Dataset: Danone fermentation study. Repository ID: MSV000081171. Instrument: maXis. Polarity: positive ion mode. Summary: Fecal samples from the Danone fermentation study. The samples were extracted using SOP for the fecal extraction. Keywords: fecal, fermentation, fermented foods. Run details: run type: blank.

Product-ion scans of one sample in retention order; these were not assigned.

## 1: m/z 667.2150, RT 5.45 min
233.083 | 7; 247.087 | 3; 337.104 | 100; 337.235 | 13; 338.108 | 17; 338.238 | 7; 339.110 | 4; 353.098 | 6; 355.215 | 4; 373.228 | 5

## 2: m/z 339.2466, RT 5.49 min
337.104 | 100; 339.251 | 19

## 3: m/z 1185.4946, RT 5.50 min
165.094 | 10; 182.080 | 10; 247.125 | 12; 401.194 | 11; 474.093 | 10; 528.223 | 10; 597.338 | 10; 726.382 | 10; 886.438 | 10; 922.481 | 14; 1066.450 | 12; 1125.474 | 16; 1127.477 | 12; 1185.491 | 100

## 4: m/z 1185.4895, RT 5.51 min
187.111 | 9; 229.103 | 8; 310.181 | 8; 503.272 | 9; 518.721 | 8; 530.795 | 8; 542.754 | 10; 945.407 | 8; 1005.447 | 8; 1065.441 | 9; 1125.487 | 19; 1126.468 | 10; 1182.631 | 8; 1185.502 | 100

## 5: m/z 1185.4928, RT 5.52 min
129.065 | 10; 249.046 | 10; 269.055 | 10; 327.963 | 11; 546.245 | 10; 563.293 | 11; 917.191 | 10; 1005.426 | 13; 1006.435 | 15; 1009.470 | 11; 1066.415 | 11; 1126.463 | 11; 1145.687 | 11; 1185.493 | 100

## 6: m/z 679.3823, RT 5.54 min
337.104 | 45; 337.237 | 11; 338.102 | 10; 365.079 | 4; 365.135 | 100; 366.140 | 29; 367.146 | 4

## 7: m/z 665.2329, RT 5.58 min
193.154 | 5; 337.104 | 66; 338.105 | 6; 347.130 | 3; 349.202 | 3; 351.121 | 100; 352.122 | 22; 353.080 | 3; 358.003 | 4; 373.733 | 4; 561.664 | 3; 571.629 | 3; 613.398 | 3; 663.435 | 6

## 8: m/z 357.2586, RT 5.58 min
76.074 | 8; 77.041 | 8; 90.974 | 5; 149.133 | 5; 163.074 | 6; 305.216 | 7; 329.182 | 6; 335.019 | 8; 340.258 | 8; 341.249 | 6; 347.202 | 11; 355.181 | 6; 355.281 | 22; 357.260 | 100

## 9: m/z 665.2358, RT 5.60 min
335.224 | 5; 337.104 | 56; 338.106 | 9; 339.103 | 3; 351.121 | 100; 352.076 | 4; 352.126 | 14; 353.125 | 5

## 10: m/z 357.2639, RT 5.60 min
76.038 | 6; 97.101 | 8; 105.033 | 6; 108.087 | 6; 149.066 | 7; 163.075 | 8; 193.110 | 5; 280.173 | 7; 284.209 | 8; 321.245 | 8; 339.296 | 6; 355.282 | 6; 355.322 | 6; 357.263 | 100

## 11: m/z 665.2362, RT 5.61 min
337.104 | 98; 338.106 | 16; 339.110 | 10; 351.042 | 3; 351.123 | 100; 352.126 | 22; 353.121 | 4

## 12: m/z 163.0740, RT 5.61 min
105.033 | 59; 119.051 | 22; 121.101 | 8; 148.060 | 8; 163.078 | 100

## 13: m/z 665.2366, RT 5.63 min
127.077 | 4; 142.959 | 4; 311.192 | 4; 337.106 | 95; 338.108 | 15; 339.239 | 4; 351.121 | 100; 352.121 | 14; 357.149 | 7; 365.136 | 5; 437.066 | 4; 491.599 | 4; 663.353 | 4; 663.432 | 4

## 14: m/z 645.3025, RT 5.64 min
109.099 | 8; 149.059 | 19; 209.029 | 8; 252.096 | 7; 267.096 | 7; 331.186 | 100; 333.200 | 21; 335.222 | 7; 337.106 | 71; 337.239 | 13; 338.109 | 28; 395.158 | 7; 444.376 | 7; 584.313 | 6

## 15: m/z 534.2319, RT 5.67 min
129.053 | 4; 149.059 | 100; 150.063 | 13; 193.086 | 20; 194.099 | 4; 237.140 | 4; 273.051 | 4; 307.116 | 29; 341.254 | 4; 351.144 | 6; 427.214 | 4; 437.213 | 4; 479.898 | 6; 531.334 | 8

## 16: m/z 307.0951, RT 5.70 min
125.099 | 19; 153.092 | 9; 163.070 | 22; 165.088 | 43; 171.101 | 11; 179.108 | 22; 193.127 | 17; 206.806 | 9; 263.208 | 12; 273.193 | 12; 291.196 | 89; 305.161 | 11; 305.183 | 11; 307.096 | 100

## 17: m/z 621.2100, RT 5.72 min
155.114 | 11; 165.093 | 8; 307.155 | 20; 335.224 | 10; 337.106 | 100; 338.107 | 22; 347.201 | 10; 369.207 | 10; 406.134 | 10; 441.332 | 8; 503.344 | 8; 590.262 | 8; 617.395 | 11; 619.378 | 13

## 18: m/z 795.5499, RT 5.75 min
89.061 | 8; 105.070 | 7; 227.130 | 7; 283.031 | 8; 318.964 | 7; 323.223 | 8; 337.037 | 9; 357.204 | 7; 359.189 | 8; 429.271 | 8; 451.129 | 8; 483.918 | 7; 792.533 | 8; 795.543 | 100

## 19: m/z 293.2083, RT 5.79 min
85.101 | 85; 95.087 | 82; 119.086 | 64; 125.059 | 62; 133.083 | 62; 137.103 | 79; 163.080 | 90; 180.912 | 64; 203.178 | 64; 235.168 | 100; 259.884 | 72; 261.117 | 67; 277.216 | 87; 291.198 | 77

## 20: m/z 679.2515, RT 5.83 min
337.105 | 100; 338.107 | 22; 339.111 | 3; 365.136 | 63; 366.140 | 11

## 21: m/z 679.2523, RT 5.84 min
337.104 | 100; 338.109 | 15; 365.135 | 53; 366.139 | 16

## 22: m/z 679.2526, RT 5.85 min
337.104 | 100; 338.111 | 17; 365.135 | 70; 366.138 | 15

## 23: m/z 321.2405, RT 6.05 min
153.023 | 3; 159.105 | 2; 163.021 | 5; 164.010 | 3; 171.068 | 4; 181.160 | 3; 273.144 | 5; 281.244 | 3; 285.189 | 3; 298.120 | 3; 303.194 | 4; 314.893 | 3; 319.227 | 15; 321.239 | 100

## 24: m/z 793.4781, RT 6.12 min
89.060 | 7; 131.072 | 3; 133.087 | 11; 147.083 | 3; 175.096 | 4; 177.116 | 4; 199.125 | 3; 210.120 | 3; 221.137 | 4; 265.163 | 6; 291.235 | 4; 791.000 | 47; 791.501 | 44; 793.478 | 100

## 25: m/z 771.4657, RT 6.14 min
89.059 | 7; 133.087 | 9; 177.113 | 5; 247.202 | 5; 248.207 | 2; 291.233 | 6; 507.278 | 2; 760.491 | 4; 768.015 | 3; 768.449 | 6; 768.985 | 46; 769.408 | 3; 769.484 | 29; 771.464 | 100

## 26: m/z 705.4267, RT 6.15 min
89.059 | 5; 133.085 | 9; 177.113 | 9; 199.124 | 3; 221.140 | 4; 265.164 | 3; 291.232 | 8; 365.137 | 48; 366.138 | 10; 694.441 | 5; 694.934 | 6; 702.945 | 47; 703.445 | 37; 705.423 | 100

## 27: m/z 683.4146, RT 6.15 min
89.060 | 8; 121.065 | 4; 133.087 | 12; 177.113 | 8; 265.164 | 4; 291.232 | 7; 337.105 | 5; 338.109 | 7; 365.135 | 13; 366.139 | 13; 672.419 | 4; 680.937 | 32; 681.433 | 22; 683.411 | 100

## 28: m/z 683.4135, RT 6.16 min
89.060 | 8; 133.088 | 10; 177.113 | 7; 199.126 | 3; 221.138 | 5; 337.103 | 7; 338.109 | 5; 365.138 | 7; 366.139 | 10; 672.420 | 6; 673.430 | 3; 680.933 | 47; 681.435 | 30; 683.412 | 100

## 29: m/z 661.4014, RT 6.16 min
89.061 | 7; 121.066 | 4; 133.086 | 7; 155.101 | 3; 177.112 | 4; 221.136 | 3; 247.205 | 5; 291.229 | 3; 365.138 | 8; 650.407 | 5; 650.904 | 4; 658.919 | 24; 659.422 | 19; 661.398 | 100

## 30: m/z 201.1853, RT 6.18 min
85.101 | 7; 97.996 | 7; 101.061 | 16; 116.002 | 5; 117.987 | 6; 139.115 | 7; 145.129 | 8; 201.183 | 100

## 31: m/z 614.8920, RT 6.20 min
89.061 | 25; 133.086 | 17; 155.097 | 11; 165.090 | 13; 177.111 | 36; 199.127 | 13; 247.210 | 11; 291.238 | 13; 337.104 | 55; 338.112 | 13; 603.903 | 10; 606.370 | 18; 606.881 | 14; 614.895 | 100

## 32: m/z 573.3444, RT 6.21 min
89.059 | 8; 133.086 | 12; 165.092 | 4; 177.113 | 3; 247.203 | 5; 254.146 | 4; 291.231 | 4; 371.241 | 4; 499.281 | 3; 562.857 | 6; 570.347 | 3; 570.870 | 8; 571.371 | 11; 573.343 | 100

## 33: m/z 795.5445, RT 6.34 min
179.128 | 1; 337.102 | 3; 451.061 | 2; 479.102 | 1; 479.317 | 2; 481.340 | 1; 497.326 | 2; 585.380 | 1; 791.585 | 1; 792.576 | 2; 793.456 | 2; 793.528 | 5; 793.601 | 1; 795.543 | 100

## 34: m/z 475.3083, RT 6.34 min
85.102 | 5; 89.059 | 10; 122.105 | 4; 127.150 | 4; 131.072 | 4; 133.088 | 7; 177.111 | 15; 323.246 | 4; 464.315 | 9; 472.296 | 5; 472.804 | 5; 473.291 | 7; 473.346 | 100; 475.308 | 95

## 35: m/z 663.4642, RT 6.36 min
174.075 | 1; 184.074 | 25; 276.156 | 1; 319.224 | 1; 353.173 | 1; 365.136 | 19; 366.138 | 6; 502.376 | 2; 503.375 | 1; 661.283 | 2; 661.365 | 2; 661.449 | 11; 661.906 | 1; 663.466 | 100

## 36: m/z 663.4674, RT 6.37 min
124.996 | 1; 164.934 | 1; 184.074 | 10; 291.227 | 1; 319.227 | 2; 365.136 | 31; 365.220 | 1; 366.139 | 7; 660.515 | 1; 661.453 | 12; 661.911 | 2; 663.465 | 100

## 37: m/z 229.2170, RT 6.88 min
75.040 | 8; 81.073 | 8; 85.103 | 8; 89.061 | 19; 97.099 | 12; 109.101 | 5; 111.080 | 11; 117.092 | 8; 121.062 | 6; 121.117 | 11; 128.950 | 9; 149.112 | 7; 201.190 | 8; 229.218 | 100

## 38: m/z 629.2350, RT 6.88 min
89.061 | 6; 133.085 | 9; 133.103 | 6; 147.114 | 7; 177.113 | 6; 261.113 | 28; 277.231 | 7; 409.124 | 20; 508.205 | 7; 611.466 | 9; 611.492 | 8; 627.367 | 5; 627.419 | 14; 629.234 | 100

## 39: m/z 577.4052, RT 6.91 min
397.346 | 62; 398.350 | 19; 415.355 | 3; 575.415 | 100; 577.412 | 11

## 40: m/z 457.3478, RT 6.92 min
89.059 | 2; 95.082 | 2; 138.929 | 1; 153.051 | 1; 175.101 | 2; 337.111 | 1; 341.219 | 1; 413.342 | 2; 421.344 | 2; 439.308 | 2; 441.339 | 2; 455.279 | 1; 455.325 | 2; 457.350 | 100

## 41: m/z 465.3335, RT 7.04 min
127.079 | 6; 147.116 | 4; 153.086 | 5; 166.175 | 4; 215.140 | 5; 254.140 | 4; 273.172 | 6; 274.191 | 4; 293.284 | 5; 429.336 | 5; 447.338 | 10; 449.384 | 5; 463.291 | 9; 465.332 | 100

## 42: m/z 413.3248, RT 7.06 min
97.102 | 1; 119.087 | 1; 125.125 | 1; 143.087 | 2; 149.054 | 1; 161.130 | 2; 227.137 | 1; 233.235 | 1; 299.259 | 1; 394.353 | 1; 411.139 | 1; 411.316 | 3; 411.363 | 20; 413.325 | 100

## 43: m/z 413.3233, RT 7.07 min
81.068 | 1; 96.092 | 1; 121.103 | 1; 135.118 | 1; 149.058 | 1; 163.116 | 1; 199.160 | 1; 275.277 | 1; 316.323 | 1; 395.332 | 1; 411.305 | 1; 411.358 | 12; 411.467 | 1; 413.323 | 100

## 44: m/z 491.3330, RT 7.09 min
89.063 | 8; 123.114 | 8; 157.102 | 8; 198.138 | 10; 206.991 | 12; 207.181 | 9; 211.094 | 94; 212.089 | 9; 245.156 | 8; 452.018 | 9; 471.361 | 20; 475.336 | 15; 488.367 | 18; 491.331 | 100

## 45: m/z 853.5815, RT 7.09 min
85.101 | 5; 207.061 | 4; 262.904 | 11; 386.993 | 6; 477.261 | 5; 511.377 | 7; 623.331 | 5; 806.162 | 5; 807.991 | 7; 849.492 | 5; 849.628 | 5; 850.658 | 5; 851.528 | 23; 853.586 | 100

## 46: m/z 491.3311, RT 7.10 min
87.045 | 7; 89.061 | 9; 211.094 | 100; 212.089 | 10; 271.009 | 10; 371.201 | 7; 409.350 | 9; 411.361 | 7; 439.197 | 14; 474.324 | 9; 488.357 | 13; 489.321 | 12; 489.368 | 10; 491.335 | 75

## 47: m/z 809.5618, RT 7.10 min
91.056 | 3; 211.095 | 6; 337.102 | 6; 338.132 | 3; 365.139 | 3; 366.145 | 3; 475.312 | 3; 491.334 | 3; 492.339 | 4; 805.501 | 3; 805.603 | 6; 806.458 | 3; 806.561 | 4; 809.557 | 100

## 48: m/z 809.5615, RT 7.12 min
117.090 | 6; 184.071 | 12; 337.101 | 18; 349.267 | 6; 383.306 | 6; 479.342 | 6; 483.353 | 12; 494.338 | 12; 495.260 | 6; 497.353 | 7; 805.573 | 8; 807.551 | 7; 807.588 | 8; 809.557 | 100

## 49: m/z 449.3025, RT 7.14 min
133.098 | 9; 149.096 | 12; 159.117 | 8; 169.062 | 7; 169.085 | 7; 319.274 | 8; 388.329 | 10; 411.372 | 7; 429.381 | 13; 431.346 | 13; 433.353 | 8; 434.339 | 10; 446.241 | 6; 449.304 | 100

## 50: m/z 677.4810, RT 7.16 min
89.060 | 3; 337.050 | 2; 337.105 | 31; 338.112 | 8; 365.083 | 2; 365.135 | 58; 366.142 | 13; 367.147 | 2; 613.414 | 2; 674.534 | 2; 675.455 | 2; 677.481 | 100

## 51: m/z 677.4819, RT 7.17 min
337.103 | 36; 338.109 | 7; 365.074 | 4; 365.136 | 65; 366.139 | 9; 481.316 | 2; 496.408 | 2; 674.453 | 2; 675.474 | 4; 677.481 | 100

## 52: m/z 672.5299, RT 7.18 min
89.062 | 34; 99.080 | 19; 122.025 | 13; 123.829 | 13; 127.045 | 16; 133.089 | 23; 165.092 | 17; 242.287 | 14; 262.913 | 14; 411.356 | 22; 476.413 | 21; 655.495 | 15; 669.388 | 15; 672.528 | 100

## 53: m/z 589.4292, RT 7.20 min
157.104 | 3; 163.150 | 3; 411.361 | 76; 412.367 | 17; 429.374 | 5; 589.431 | 100

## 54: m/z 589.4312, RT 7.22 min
393.355 | 3; 411.298 | 2; 411.363 | 57; 412.367 | 12; 429.372 | 5; 587.387 | 2; 589.431 | 100

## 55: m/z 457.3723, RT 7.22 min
121.103 | 10; 142.949 | 8; 161.138 | 9; 189.167 | 24; 191.179 | 15; 215.141 | 7; 265.195 | 8; 421.346 | 76; 422.353 | 12; 437.327 | 7; 437.356 | 13; 439.360 | 90; 440.360 | 29; 455.351 | 100

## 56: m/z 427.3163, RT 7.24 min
187.111 | 12; 215.150 | 8; 227.111 | 8; 231.173 | 10; 247.239 | 9; 309.228 | 8; 313.247 | 9; 340.272 | 16; 343.315 | 9; 381.315 | 21; 393.349 | 8; 408.274 | 8; 411.365 | 26; 427.311 | 100

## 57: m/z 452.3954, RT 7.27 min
89.061 | 19; 133.089 | 29; 145.094 | 12; 177.110 | 29; 229.172 | 11; 239.155 | 16; 333.255 | 14; 397.311 | 18; 417.335 | 23; 420.433 | 11; 434.348 | 17; 435.366 | 100; 436.339 | 17; 436.377 | 27

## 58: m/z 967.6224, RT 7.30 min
87.044 | 9; 321.244 | 5; 328.206 | 5; 417.259 | 6; 457.271 | 6; 501.350 | 6; 553.299 | 7; 597.419 | 5; 921.611 | 14; 951.485 | 6; 963.680 | 10; 964.700 | 10; 965.655 | 6; 967.616 | 100

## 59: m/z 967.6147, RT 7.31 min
87.044 | 9; 129.067 | 5; 377.001 | 5; 414.858 | 6; 451.253 | 4; 492.341 | 6; 523.307 | 7; 537.358 | 5; 601.364 | 4; 681.737 | 5; 736.824 | 4; 963.689 | 10; 964.672 | 7; 967.619 | 100

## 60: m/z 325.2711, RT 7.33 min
85.103 | 3; 97.105 | 6; 151.113 | 4; 175.151 | 5; 177.169 | 3; 185.137 | 5; 195.178 | 4; 217.202 | 3; 225.097 | 3; 236.109 | 3; 255.859 | 6; 266.275 | 3; 297.151 | 4; 325.272 | 100
